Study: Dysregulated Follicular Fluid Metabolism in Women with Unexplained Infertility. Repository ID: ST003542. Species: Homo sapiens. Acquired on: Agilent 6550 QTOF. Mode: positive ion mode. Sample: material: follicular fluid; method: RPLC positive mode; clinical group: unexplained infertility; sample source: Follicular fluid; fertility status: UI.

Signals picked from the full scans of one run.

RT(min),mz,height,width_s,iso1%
7.40,377.2268,7.5e3,14,-
7.40,298.1385,4.9e3,68,-
7.40,585.2630,3.8e3,22,-
7.40,255.1677,3.7e3,42,-
7.40,211.1439,3.6e3,71,-
7.40,498.7966,3.6e3,14,-
7.40,139.0370,3.4e3,31,-
7.40,487.2934,3.3e3,33,-
7.40,754.4745,3.1e3,17,-
7.40,308.2511,2.8e3,14,-
7.40,363.1058,2.8e3,12,-
7.40,586.2669,2.7e3,17,-
7.40,459.2679,2.7e3,19,-
7.40,156.0914,2.2e3,30,-
7.45,270.2742,1.1e4,36,-
7.45,680.4327,8.1e3,14,-
7.45,153.0518,7.8e3,33,-
7.45,373.2673,6.1e3,65,-
7.45,355.2583,5.5e3,29,-
7.45,163.0359,5.2e3,48,-
7.45,187.1449,5.0e3,81,-
7.45,692.4680,4.0e3,24,-
7.45,662.4575,2.9e3,13,-
7.53,141.0674,1.3e4,93,-
7.53,678.4533,3.6e3,22,-
7.53,264.1521,2.6e3,27,-
7.53,513.2301,2.5e3,26,-
7.53,321.1416,2.3e3,13,-
7.58,780.4482,1.6e4,12,-
7.58,291.2481,1.6e4,30,18
7.58,449.3189,1.4e4,39,-
7.58,336.3052,1.3e4,29,-
7.58,280.2587,1.1e4,46,-
7.58,607.2563,1.0e4,52,58
7.58,399.2402,8.4e3,12,-
7.58,308.2738,5.1e3,30,-
7.58,514.3470,4.7e3,23,-
7.58,429.2196,4.6e3,34,-
7.58,558.4114,3.6e3,20,-
7.58,228.2642,3.2e3,26,-
7.58,494.2728,2.7e3,17,-
7.58,407.1418,2.6e3,26,-
7.58,151.1447,2.5e3,24,-
7.62,402.2219,1.5e4,59,28
7.62,371.1925,1.3e4,36,-
7.62,650.4224,1.2e4,12,-
7.62,348.7172,1.1e4,12,37
7.62,314.1690,9.4e3,52,-
7.62,701.3831,8.7e3,12,-
7.62,361.2300,7.6e3,45,33
7.62,450.3201,7.5e3,29,-
7.62,430.2240,6.0e3,46,-
7.62,736.4938,4.5e3,19,-
7.62,426.3068,3.4e3,33,-
7.69,227.0665,1.2e4,55,-
7.69,325.1884,9.3e3,29,-
7.69,463.2940,7.4e3,53,-
7.69,501.3020,5.2e3,52,-
7.69,466.3452,4.1e3,30,-
7.69,706.4841,3.9e3,19,-
7.69,466.2846,3.6e3,40,-
7.69,304.2292,3.6e3,59,-
7.69,505.2747,3.1e3,22,-
7.69,417.2521,3.1e3,28,-
7.69,309.2348,2.9e3,16,-
7.69,214.2122,2.8e3,20,-
7.69,431.2180,2.6e3,27,-
7.74,151.1090,8.5e3,74,-
7.74,431.2723,7.3e3,36,-
7.74,327.2263,7.2e3,61,-
7.74,392.2729,6.6e3,69,-
7.74,464.3661,6.4e3,39,-
7.74,271.2355,4.7e3,23,-
7.74,112.0744,4.3e3,40,-
7.74,259.1654,3.5e3,39,-
7.74,309.2076,3.4e3,33,-
7.74,372.2031,3.3e3,20,-
7.74,281.2606,2.6e3,27,-
7.79,379.2440,1.5e4,15,-
7.79,824.4741,9.0e3,12,-
7.79,421.2535,8.9e3,15,-
7.79,165.1245,8.6e3,65,-
7.79,371.2323,6.8e3,12,-
7.79,343.1265,6.7e3,31,-
7.79,339.2444,5.1e3,53,-
7.79,258.2379,4.1e3,22,-
7.79,506.2849,3.0e3,16,-
7.79,887.6238,2.9e3,12,-
7.84,333.7125,1.7e4,12,42
7.84,257.1859,1.6e4,43,21
7.84,342.2254,1.5e4,12,-
7.84,352.3011,1.3e4,25,-
7.84,671.3728,1.3e4,12,-
7.84,293.2060,9.4e3,53,-
7.84,301.2473,9.0e3,26,-
7.84,338.2266,8.7e3,38,-
7.84,339.1661,8.5e3,30,-
7.84,694.4485,7.5e3,16,-
7.84,385.2295,4.2e3,28,-
7.84,558.3777,4.2e3,19,-
